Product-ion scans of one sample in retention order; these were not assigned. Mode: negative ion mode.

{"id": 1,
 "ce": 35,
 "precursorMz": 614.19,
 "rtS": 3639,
 "ions": [[203.79,0.480],[339.58,0.132],[406.11,0.085],[469.86,0.127],[518.06,0.723],[519.63,0.068],[524.14,0.249],[527.85,0.399],[545.85,0.688],[566.16,0.149],[567.96,1.000],[568.70,0.505],[570.03,0.542],[578.13,0.222],[595.81,0.439],[604.52,0.532],[605.62,0.562]]}

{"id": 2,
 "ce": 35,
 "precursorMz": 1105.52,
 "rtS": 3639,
 "ions": [[1005.37,0.777],[1061.93,1.000],[1077.53,0.202]]}

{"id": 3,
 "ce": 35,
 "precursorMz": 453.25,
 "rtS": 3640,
 "ions": [[200.95,0.050],[284.77,0.040],[305.03,0.044],[357.25,0.098],[358.06,0.040],[364.84,0.067],[375.26,0.073],[385.17,0.199],[407.25,1.000],[409.08,0.063],[409.84,0.117],[417.08,0.053],[418.28,0.119],[434.94,0.251],[439.35,0.070]]}

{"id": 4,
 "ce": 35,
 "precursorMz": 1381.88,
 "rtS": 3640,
 "ions": [[924.74,0.213],[1358.59,1.000],[1364.18,0.397]]}

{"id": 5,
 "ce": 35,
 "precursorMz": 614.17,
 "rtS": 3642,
 "ions": [[332.63,0.076],[432.12,0.076],[467.38,0.206],[471.20,0.113],[501.33,0.160],[509.78,0.164],[512.74,0.515],[517.19,0.343],[551.84,0.126],[567.86,0.356],[569.14,0.088],[571.08,0.203],[586.41,0.146],[590.78,0.422],[593.34,0.687],[595.64,1.000],[596.31,0.416],[597.33,0.558],[613.87,0.323]]}

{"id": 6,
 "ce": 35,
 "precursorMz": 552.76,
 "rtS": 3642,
 "ions": [[204.45,0.043],[213.29,0.057],[221.15,0.181],[221.86,0.428],[236.85,0.047],[261.97,0.094],[300.84,0.053],[425.30,0.059],[438.98,0.209],[454.12,0.044],[456.25,1.000],[457.46,0.201],[487.26,0.162],[492.84,0.067],[506.23,0.088],[507.13,0.269],[508.23,0.094],[514.28,0.212],[515.11,0.190],[516.58,0.353],[517.52,0.105],[534.90,0.235]]}

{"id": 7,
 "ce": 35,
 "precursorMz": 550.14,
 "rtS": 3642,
 "ions": [[201.90,0.247],[219.88,0.599],[382.28,0.086],[442.57,0.084],[454.32,1.000],[464.52,0.054],[465.85,0.211],[488.08,0.053],[504.13,0.089],[505.16,0.043],[506.02,0.120],[512.30,0.124],[514.10,0.238],[531.80,0.089],[532.77,0.201],[535.09,0.047]]}

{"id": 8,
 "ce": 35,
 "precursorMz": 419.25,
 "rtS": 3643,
 "ions": [[329.47,0.057],[355.27,0.507],[365.08,0.046],[373.22,1.000],[374.63,0.042],[375.45,0.090],[384.47,0.044],[401.20,0.099],[410.11,0.063]]}

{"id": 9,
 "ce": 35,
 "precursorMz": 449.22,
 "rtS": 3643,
 "ions": [[273.31,0.052],[296.19,0.063],[349.02,0.116],[360.94,0.069],[382.07,0.188],[386.17,0.077],[389.08,0.053],[390.86,0.184],[403.23,0.424],[404.36,0.048],[405.37,0.121],[406.08,0.236],[412.49,0.092],[413.27,0.289],[431.25,1.000],[432.37,0.089],[433.32,0.138],[439.56,0.165],[440.47,0.101]]}

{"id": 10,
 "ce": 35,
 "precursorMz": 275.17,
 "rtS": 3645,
 "ions": [[257.18,1.000]]}

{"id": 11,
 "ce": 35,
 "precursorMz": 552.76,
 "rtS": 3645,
 "ions": [[167.97,0.073],[203.91,0.141],[219.91,0.041],[221.86,0.777],[310.96,0.112],[378.07,0.075],[400.20,0.050],[402.39,0.048],[405.26,0.073],[406.89,0.073],[426.48,0.043],[432.80,0.066],[456.25,1.000],[457.37,0.392],[468.59,0.130],[475.27,0.046],[484.27,0.049],[491.21,0.099],[506.06,0.077],[508.17,0.108],[514.40,0.086],[516.30,0.105],[522.72,0.359],[532.54,0.073],[534.16,0.434],[535.22,0.260],[545.22,0.045]]}

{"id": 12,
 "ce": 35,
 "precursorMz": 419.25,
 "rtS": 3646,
 "ions": [[240.94,0.043],[285.27,0.066],[315.29,0.065],[327.16,0.106],[337.26,0.071],[351.22,0.063],[355.08,0.443],[356.09,0.052],[372.55,0.235],[373.21,1.000],[383.67,0.175],[401.37,0.080],[418.92,0.040]]}

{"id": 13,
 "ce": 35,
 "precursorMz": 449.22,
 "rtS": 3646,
 "ions": [[150.65,0.084],[177.25,0.075],[188.04,0.151],[339.94,0.137],[347.02,0.135],[367.45,0.069],[371.40,0.148],[375.20,0.084],[385.42,0.067],[386.38,0.047],[402.02,0.133],[403.25,0.282],[404.12,0.113],[405.40,0.443],[406.22,0.329],[411.96,0.047],[413.39,0.274],[414.16,0.376],[418.36,0.053],[431.00,0.602],[440.01,1.000]]}

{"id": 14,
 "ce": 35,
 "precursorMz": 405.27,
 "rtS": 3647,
 "ions": [[308.98,0.055],[341.42,0.245],[358.70,0.057],[359.35,1.000],[361.31,0.055],[369.80,0.091]]}

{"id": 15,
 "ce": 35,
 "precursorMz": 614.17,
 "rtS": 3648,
 "ions": [[454.37,0.359],[458.02,0.163],[481.35,0.395],[495.42,0.134],[497.47,0.217],[518.07,0.691],[524.01,0.357],[525.68,0.177],[528.52,0.640],[540.45,0.469],[552.40,0.340],[556.70,0.236],[567.83,0.830],[569.72,0.344],[576.98,0.224],[580.35,0.121],[594.54,1.000],[595.83,0.070],[597.32,0.205],[614.25,0.250]]}

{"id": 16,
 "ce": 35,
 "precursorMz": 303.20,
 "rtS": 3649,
 "ions": [[285.25,1.000]]}

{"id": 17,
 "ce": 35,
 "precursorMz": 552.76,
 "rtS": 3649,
 "ions": [[202.10,0.059],[221.73,0.865],[415.96,0.062],[454.65,0.135],[456.33,1.000],[457.28,0.240],[480.49,0.094],[482.35,0.053],[499.17,0.051],[506.85,0.139],[507.47,0.046],[514.02,0.142],[516.22,0.270],[522.05,0.076],[523.11,0.061],[529.78,0.119],[535.68,0.052],[544.07,0.259]]}

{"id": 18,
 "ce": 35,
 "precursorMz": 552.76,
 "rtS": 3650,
 "ions": [[199.27,0.071],[203.90,0.142],[220.13,0.094],[221.92,1.000],[378.40,0.111],[427.25,0.133],[455.96,0.992],[456.69,0.466],[460.13,0.103],[467.39,0.090],[478.23,0.069],[479.31,0.047],[484.78,0.399],[506.65,0.239],[508.30,0.213],[509.16,0.341],[516.20,0.757],[517.40,0.130],[524.68,0.067],[532.87,0.087],[534.44,0.129],[535.47,0.080]]}

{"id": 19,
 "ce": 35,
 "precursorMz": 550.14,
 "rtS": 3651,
 "ions": [[201.91,0.217],[220.00,0.903],[268.83,0.068],[454.30,1.000],[455.98,0.043],[465.37,0.046],[478.30,0.089],[482.17,0.066],[502.61,0.063],[504.26,0.045],[512.43,0.129],[514.42,0.469],[516.82,0.067],[521.99,0.057],[531.89,0.179],[532.80,0.094],[535.18,0.060],[550.02,0.174]]}

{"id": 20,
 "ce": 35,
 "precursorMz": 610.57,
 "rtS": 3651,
 "ions": [[280.03,0.111],[497.33,0.100],[514.30,0.511],[523.70,0.144],[528.02,0.221],[531.13,0.297],[538.01,0.064],[539.38,0.132],[542.03,0.084],[542.91,0.107],[551.07,0.046],[552.62,0.056],[554.21,0.144],[564.23,0.181],[565.48,0.313],[569.09,0.075],[574.03,0.040],[574.95,0.056],[587.51,0.585],[589.18,0.103],[592.92,1.000],[600.62,0.144]]}

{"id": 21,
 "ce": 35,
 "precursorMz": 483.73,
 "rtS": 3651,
 "ions": [[179.65,0.068],[187.07,0.101],[228.11,0.142],[256.17,0.084],[291.95,0.093],[336.43,0.084],[381.18,0.061],[383.27,0.101],[386.31,0.068],[387.83,0.211],[413.11,0.083],[415.29,0.187],[432.53,0.076],[437.26,0.043],[438.21,0.426],[439.40,0.280],[440.38,0.167],[444.37,0.045],[446.34,0.078],[447.32,0.465],[448.29,1.000],[457.66,0.122],[460.96,0.283],[462.70,0.058],[463.46,0.058],[464.42,0.141],[465.59,0.071],[480.29,0.050]]}

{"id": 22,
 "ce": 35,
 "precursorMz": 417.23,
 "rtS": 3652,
 "ions": [[135.08,0.051],[166.71,0.044],[268.95,0.041],[275.39,0.044],[290.11,0.059],[330.11,0.083],[335.36,0.149],[340.96,0.110],[353.14,0.738],[355.27,0.089],[371.23,1.000],[373.14,0.325],[379.15,0.099],[380.85,0.043],[387.17,0.090],[398.01,0.060],[399.07,0.459],[399.79,0.047]]}

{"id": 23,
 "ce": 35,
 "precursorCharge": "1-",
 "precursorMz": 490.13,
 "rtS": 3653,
 "ions": [[407.04,0.046],[424.49,0.045],[445.51,0.401],[446.48,0.176],[453.66,0.068],[454.33,0.593],[455.32,0.346],[456.35,1.000],[473.72,0.074],[474.68,0.047],[483.78,0.042]]}

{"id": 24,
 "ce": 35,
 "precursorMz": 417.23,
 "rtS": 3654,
 "ions": [[162.87,0.043],[257.12,0.045],[259.02,0.065],[277.23,0.045],[281.06,0.109],[285.35,0.044],[296.74,0.070],[309.46,0.041],[320.05,0.048],[323.17,0.078],[337.26,0.078],[349.11,0.071],[353.34,1.000],[363.09,0.079],[371.17,0.725],[371.91,0.068],[373.93,0.118],[375.36,0.042],[379.17,0.083],[380.40,0.052],[397.44,0.077],[398.49,0.278],[399.36,0.231],[400.00,0.073],[409.32,0.079]]}

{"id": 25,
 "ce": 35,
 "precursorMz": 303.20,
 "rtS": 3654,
 "ions": [[285.23,1.000]]}

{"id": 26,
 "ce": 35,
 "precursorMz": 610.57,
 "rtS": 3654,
 "ions": [[261.76,0.075],[280.12,0.166],[404.22,0.086],[409.34,0.042],[426.10,0.041],[478.89,0.259],[513.59,0.110],[514.52,0.520],[518.29,0.155],[542.65,0.389],[548.14,0.202],[550.63,0.208],[564.21,0.557],[566.49,0.236],[568.03,0.062],[574.44,0.106],[575.24,1.000],[584.58,0.136],[591.34,0.174],[591.99,0.717],[592.68,0.230],[593.37,0.126],[601.04,0.303],[610.94,0.082]]}

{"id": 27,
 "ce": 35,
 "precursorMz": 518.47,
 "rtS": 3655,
 "ions": [[204.94,0.099],[226.05,0.225],[313.83,0.110],[362.15,0.063],[383.11,0.064],[390.33,0.106],[391.14,0.082],[392.33,0.174],[419.47,0.182],[423.55,0.193],[428.57,0.138],[429.87,0.066],[432.71,0.167],[437.62,0.067],[442.48,0.120],[444.38,0.102],[446.34,0.157],[455.48,0.071],[456.34,0.169],[472.26,0.543],[475.30,0.153],[480.33,0.558],[481.05,0.165],[482.18,1.000],[483.28,0.312],[498.02,0.179],[500.00,0.180],[503.11,0.150]]}

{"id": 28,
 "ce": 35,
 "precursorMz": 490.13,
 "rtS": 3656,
 "ions": [[443.41,0.067],[452.03,0.059],[454.18,1.000]]}

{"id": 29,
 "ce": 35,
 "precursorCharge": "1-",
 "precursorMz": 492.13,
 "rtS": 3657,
 "ions": [[407.11,0.062],[445.36,0.181],[446.49,0.096],[454.24,0.606],[455.33,0.299],[456.33,1.000]]}

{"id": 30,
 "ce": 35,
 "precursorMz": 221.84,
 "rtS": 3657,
 "ions": [[178.05,0.077],[201.35,0.051],[203.90,1.000]]}

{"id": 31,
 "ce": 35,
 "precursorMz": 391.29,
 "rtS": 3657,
 "ions": [[258.90,0.044],[295.99,0.066],[301.14,0.053],[327.33,0.197],[329.51,0.073],[333.44,0.064],[345.22,1.000],[355.24,0.075],[356.12,0.078],[359.45,0.048],[364.45,0.044],[373.23,0.615]]}

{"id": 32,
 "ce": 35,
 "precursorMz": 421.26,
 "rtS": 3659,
 "ions": [[245.37,0.062],[313.50,0.069],[321.29,0.075],[325.38,0.081],[331.31,0.185],[332.66,0.063],[335.62,0.055],[339.24,0.297],[349.24,0.075],[351.82,0.057],[353.00,0.167],[354.25,0.048],[356.64,0.162],[357.40,0.853],[360.97,0.090],[363.09,0.127],[364.22,0.062],[373.20,0.077],[375.02,1.000],[375.89,0.092],[377.18,0.093],[377.97,0.113],[379.17,0.144],[383.45,0.088],[384.26,0.143],[386.21,0.271],[400.94,0.064],[403.86,0.214]]}

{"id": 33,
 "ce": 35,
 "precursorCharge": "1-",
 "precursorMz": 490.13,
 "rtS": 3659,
 "ions": [[443.81,0.072],[454.23,1.000],[455.29,0.045]]}

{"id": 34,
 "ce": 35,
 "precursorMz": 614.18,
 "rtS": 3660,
 "ions": [[249.19,0.150],[293.11,0.116],[331.31,0.166],[417.53,0.173],[484.76,0.177],[494.12,0.113],[536.13,0.103],[544.34,0.055],[567.86,1.000],[568.67,0.236],[569.93,0.080],[577.34,0.065],[594.88,0.146],[596.13,0.567],[605.84,0.396],[614.13,0.144]]}

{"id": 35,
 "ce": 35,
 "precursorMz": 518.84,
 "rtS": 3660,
 "ions": [[315.20,0.057],[391.94,0.056],[411.21,0.060],[421.20,0.048],[427.44,0.085],[446.20,0.089],[455.24,0.080],[456.20,0.164],[457.80,0.044],[473.27,0.111],[482.10,1.000],[482.89,0.301],[500.20,0.095],[501.61,0.123],[503.69,0.073]]}

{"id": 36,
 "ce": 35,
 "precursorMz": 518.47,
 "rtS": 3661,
 "ions": [[237.78,0.043],[244.03,0.062],[305.70,0.069],[384.20,0.070],[390.46,0.041],[400.28,0.073],[404.55,0.072],[433.29,0.075],[444.55,0.102],[446.10,0.063],[447.39,0.270],[454.52,0.133],[455.26,0.173],[456.35,0.086],[458.47,0.231],[471.99,0.171],[472.83,0.066],[477.08,0.052],[482.13,1.000],[483.42,0.144],[497.53,0.114],[500.21,0.425],[501.18,0.265],[503.11,0.051],[518.10,0.106]]}

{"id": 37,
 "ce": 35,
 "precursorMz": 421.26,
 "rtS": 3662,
 "ions": [[120.74,0.059],[191.93,0.044],[215.27,0.049],[270.94,0.040],[303.13,0.074],[325.27,0.311],[339.43,0.212],[348.77,0.098],[353.29,0.056],[357.17,1.000],[359.43,0.062],[363.06,0.040],[366.96,0.050],[373.27,0.052],[375.30,0.898],[376.13,0.080],[377.05,0.040],[377.80,0.085],[384.28,0.112],[386.00,0.544],[403.15,0.184],[412.93,0.078]]}

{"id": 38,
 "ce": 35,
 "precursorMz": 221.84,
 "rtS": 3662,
 "ions": [[121.01,0.043],[203.86,1.000],[205.18,0.066],[221.58,0.075]]}

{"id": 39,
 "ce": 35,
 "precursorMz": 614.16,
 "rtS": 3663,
 "ions": [[283.20,0.300],[373.29,0.211],[487.28,0.313],[488.88,0.299],[499.39,0.354],[510.33,0.211],[517.60,0.707],[527.91,0.973],[546.42,0.299],[549.65,0.366],[567.55,0.762],[568.33,0.808],[570.05,0.208],[576.18,1.000],[593.55,0.550],[594.23,0.462],[595.56,0.644],[596.50,0.967]]}

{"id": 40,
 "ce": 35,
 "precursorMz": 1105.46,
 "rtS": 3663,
 "ions": [[893.87,0.146],[946.12,0.450],[994.87,0.310],[1051.41,1.000],[1068.77,0.281],[1086.21,0.281],[1087.65,0.120]]}

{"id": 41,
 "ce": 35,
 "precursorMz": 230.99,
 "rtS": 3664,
 "ions": [[99.05,0.049],[111.20,0.065],[143.17,0.072],[155.98,0.171],[170.89,0.125],[184.89,0.351],[187.00,0.192],[190.89,0.379],[195.01,0.151],[203.09,0.142],[211.04,0.105],[213.10,1.000],[215.33,0.095],[216.13,0.084]]}

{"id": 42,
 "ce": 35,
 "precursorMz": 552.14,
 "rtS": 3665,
 "ions": [[203.86,0.218],[220.09,0.091],[221.74,0.383],[305.19,0.115],[407.12,0.069],[424.38,0.062],[436.11,0.120],[450.11,0.047],[452.38,0.043],[454.41,0.066],[456.25,1.000],[463.68,0.176],[468.05,0.052],[492.33,0.098],[505.96,0.057],[507.55,0.133],[508.49,0.265],[514.14,0.055],[515.96,0.466],[524.33,0.095],[533.46,0.229],[534.50,0.387],[543.45,0.130],[551.86,0.082]]}

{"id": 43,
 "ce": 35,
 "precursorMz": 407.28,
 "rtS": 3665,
 "ions": [[292.99,0.097],[311.03,1.000],[312.15,0.140],[343.42,0.162],[361.29,0.375],[363.30,0.050],[371.14,0.074],[372.33,0.091],[389.10,0.589],[398.02,0.054]]}

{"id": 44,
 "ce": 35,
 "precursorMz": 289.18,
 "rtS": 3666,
 "ions": [[271.21,1.000]]}

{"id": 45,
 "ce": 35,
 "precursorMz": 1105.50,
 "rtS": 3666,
 "ions": [[643.80,0.355],[874.89,0.164],[1058.79,1.000],[1086.05,0.161],[1087.23,0.783],[1105.62,0.858]]}

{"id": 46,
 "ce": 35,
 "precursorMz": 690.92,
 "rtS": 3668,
 "ions": [[516.42,0.266],[572.44,0.125],[584.18,0.156],[595.83,0.344],[622.34,0.076],[628.30,0.226],[629.35,0.148],[645.03,0.879],[646.27,0.155],[647.70,0.159],[662.78,0.142],[669.64,0.787],[672.82,1.000],[688.78,0.369],[690.82,0.176]]}

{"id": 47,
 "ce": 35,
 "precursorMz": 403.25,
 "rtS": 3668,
 "ions": [[157.09,0.044],[231.13,0.072],[267.21,0.050],[288.97,0.156],[307.12,0.081],[321.35,0.044],[339.44,0.712],[353.51,0.042],[357.20,1.000],[359.32,0.222],[367.00,0.244],[385.05,0.223],[385.68,0.192]]}

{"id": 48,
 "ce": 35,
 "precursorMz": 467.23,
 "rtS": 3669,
 "ions": [[271.30,0.425],[289.88,0.090],[307.49,0.131],[321.02,0.944],[371.44,0.235],[376.67,0.117],[378.08,0.087],[386.31,0.171],[391.55,0.175],[393.80,0.176],[399.22,0.175],[400.01,0.215],[403.49,0.087],[406.98,0.476],[420.22,0.231],[421.03,0.364],[421.79,0.238],[422.88,0.324],[423.95,0.154],[429.28,0.090],[431.46,0.307],[444.12,0.379],[449.13,1.000],[449.95,0.161],[451.38,0.101]]}

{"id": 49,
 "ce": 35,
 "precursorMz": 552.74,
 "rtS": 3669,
 "ions": [[215.10,0.058],[221.90,0.526],[244.94,0.046],[336.79,0.094],[414.36,0.045],[415.31,0.049],[420.89,0.054],[428.56,0.073],[454.04,0.045],[456.35,1.000],[457.31,0.235],[464.86,0.070],[491.39,0.134],[506.04,0.099],[507.10,0.115],[514.38,0.386],[516.10,0.483],[524.13,0.075],[535.05,0.257],[552.73,0.042]]}

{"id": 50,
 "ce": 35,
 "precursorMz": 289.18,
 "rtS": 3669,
 "ions": [[271.17,1.000]]}

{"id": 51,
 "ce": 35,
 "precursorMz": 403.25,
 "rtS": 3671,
 "ions": [[272.98,0.075],[289.18,0.100],[303.10,0.048],[307.07,0.146],[313.36,0.043],[331.49,0.047],[335.29,0.041],[339.36,0.486],[357.20,1.000],[359.40,0.119],[367.22,0.095],[385.21,0.313]]}

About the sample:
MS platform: LTQ-FT (Thermo Fisher Scientific)
This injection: blank or medium control
Study: LC-MS analysis of parsley
Accession: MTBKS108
